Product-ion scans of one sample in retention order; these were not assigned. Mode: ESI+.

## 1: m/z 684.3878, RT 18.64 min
mz,intensity
183.9939,7
419.2854,8
429.1541,9
493.2574,4
573.3287,19
666.3674,11
667.3585,100

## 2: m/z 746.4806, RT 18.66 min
mz,intensity
183.9999,35
561.2748,7
599.3217,53
605.5635,56
617.3105,100
655.3955,54
673.2853,39
711.4398,60
728.3140,10
729.4574,21

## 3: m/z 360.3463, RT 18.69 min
mz,intensity
122.0722,8
132.0560,7
150.0562,5
255.2208,18
298.2767,32
304.2408,100
324.2759,7
328.3039,12
342.2513,38
343.1725,8

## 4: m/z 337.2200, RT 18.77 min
mz,intensity
95.0854,6
97.1011,3
109.1009,4
123.1164,3
281.1527,100
301.2874,3
319.2990,4
320.3029,5

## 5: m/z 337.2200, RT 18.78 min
mz,intensity
281.1088,100
301.2506,9
302.2558,6
318.2477,8
319.2451,37
320.2646,16
323.2490,3

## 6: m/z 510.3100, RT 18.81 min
mz,intensity
104.1068,10
184.0729,100
185.0765,10
191.0333,9
247.0960,23
248.0993,6

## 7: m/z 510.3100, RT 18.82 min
mz,intensity
184.0150,41
184.9956,4
247.0486,11
367.2747,22
368.2751,21
369.2921,100
492.3423,46
493.3689,11

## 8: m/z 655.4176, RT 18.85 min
mz,intensity
183.9753,17
259.0883,15
298.2371,12
341.2949,5
581.3295,10
599.2553,45
600.2661,4
625.5145,7
637.3610,100
638.1287,24

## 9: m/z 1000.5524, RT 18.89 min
mz,intensity
457.3021,5
475.2246,19
549.3322,100
569.3684,11
741.3793,60
759.3956,64
793.5347,10
833.4602,47
965.5936,27
982.5010,8

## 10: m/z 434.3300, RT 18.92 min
mz,intensity
333.2389,100
334.2425,31
363.2363,65
364.2376,20
403.3164,12
404.3029,7
415.3203,18
416.3290,11

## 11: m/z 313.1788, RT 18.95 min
mz,intensity
201.0309,13
229.0554,7
239.1256,7
257.1026,100
267.1817,31
268.2490,19
271.1628,10
281.2250,7
285.2586,9
295.1826,55

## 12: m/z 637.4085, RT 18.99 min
mz,intensity
188.0126,3
203.0510,10
259.1231,100
260.1086,7
581.3293,17

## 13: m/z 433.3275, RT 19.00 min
mz,intensity
333.2230,100
334.2638,3
363.2246,65
377.1944,5
403.2851,33
415.2924,46
416.2235,4
433.3304,25

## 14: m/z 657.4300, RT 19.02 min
mz,intensity
299.2062,6
341.2430,14
583.4365,5
597.5979,6
599.3257,5
601.3512,12
611.4090,9
627.4492,15
639.3018,100
640.2795,43

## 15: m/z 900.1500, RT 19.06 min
mz,intensity
339.9900,13
341.0359,3
341.9537,9
524.0987,74
525.1075,30
526.1113,100
542.1135,9
544.1271,10
883.0098,31

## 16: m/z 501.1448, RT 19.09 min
mz,intensity
339.9835,5
349.2417,10
397.2532,6
398.2769,4
431.3215,100
432.0208,6
445.2224,9
465.2687,6
482.3894,5
483.9767,99

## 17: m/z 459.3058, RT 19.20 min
mz,intensity
290.1618,25
311.1550,33
325.1748,38
339.1911,23
366.2424,30
383.2390,100
396.2315,71
403.1838,54
441.2606,18
442.2849,37

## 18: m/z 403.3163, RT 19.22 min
mz,intensity
251.1083,29
303.1833,9
311.2094,5
315.1891,28
321.2284,4
333.2048,100
343.1998,3
347.1460,10
385.2191,14

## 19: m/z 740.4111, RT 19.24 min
mz,intensity
173.0274,7
475.2233,29
573.2929,11
599.5658,8
607.2332,4
704.5140,6
705.3812,100
722.4503,9
723.3865,34
740.4194,8

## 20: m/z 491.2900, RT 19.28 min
mz,intensity
183.0500,9
193.1011,15
221.0918,34
239.0986,24
417.2111,25
421.3036,4
435.1963,100
447.2936,14
455.2517,18
473.2392,65

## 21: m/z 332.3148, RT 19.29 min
mz,intensity
74.0924,5
118.1527,4
122.0517,92
261.1986,5
270.2541,5
275.2094,4
284.2799,100
313.2703,9
314.2957,69
315.2172,5

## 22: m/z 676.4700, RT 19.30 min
mz,intensity
184.0391,43
545.2706,16
546.3030,77
547.2945,57
564.2809,32
602.4511,53
603.3813,100
641.4543,28
658.3312,19
659.4020,88

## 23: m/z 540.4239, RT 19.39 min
mz,intensity
195.0921,15
281.1495,34
342.2374,3
358.1974,100
496.4979,3
522.4174,37
523.4072,15

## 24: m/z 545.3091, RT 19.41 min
mz,intensity
235.0493,3
323.1492,6
433.2567,5
471.2513,9
485.3235,6
489.2585,32
517.3370,5
527.3231,100
528.3694,40

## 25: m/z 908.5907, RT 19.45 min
mz,intensity
420.1871,12
522.4343,11
648.4409,22
779.5009,9
817.6686,10
852.6202,11
864.5367,9
865.4324,10
890.6209,100
891.7275,30

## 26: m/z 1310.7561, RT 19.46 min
mz,intensity
603.5284,11
728.2979,13
731.4351,20
881.4352,10
1025.4508,26
1192.4734,10
1254.6809,18
1256.8843,12
1292.6633,15
1310.7378,100

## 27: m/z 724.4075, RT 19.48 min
mz,intensity
361.2927,31
364.2092,100
626.5294,7
637.3972,18
664.4623,9
668.4473,16
675.5226,13
690.5179,13
706.4080,49
707.4460,37

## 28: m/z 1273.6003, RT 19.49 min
mz,intensity
525.1724,13
581.2166,42
637.3044,100

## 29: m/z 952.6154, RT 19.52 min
mz,intensity
564.2443,44
654.6768,65
810.7062,57
835.5421,62
888.3658,47
896.4923,54
908.4005,65
917.2665,81
934.6418,64
935.4030,100

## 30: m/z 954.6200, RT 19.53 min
mz,intensity
695.6010,25
813.5673,41
836.5125,25
867.4575,27
895.4733,23
898.4226,25
918.5882,33
919.5035,30
936.6014,100
937.7560,45

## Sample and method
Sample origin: Homo sapiens
Acquired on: LTQ Orbitrap Velos
Preparation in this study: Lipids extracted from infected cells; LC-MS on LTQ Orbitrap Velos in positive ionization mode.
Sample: strain: 2B4; method: lipidomics, positive ionization, LTQ Orbitrap Velos; time: 60 h post-infection; material: cells; treatment: icSARS-CoV infection; dose: MOI 5
Dataset: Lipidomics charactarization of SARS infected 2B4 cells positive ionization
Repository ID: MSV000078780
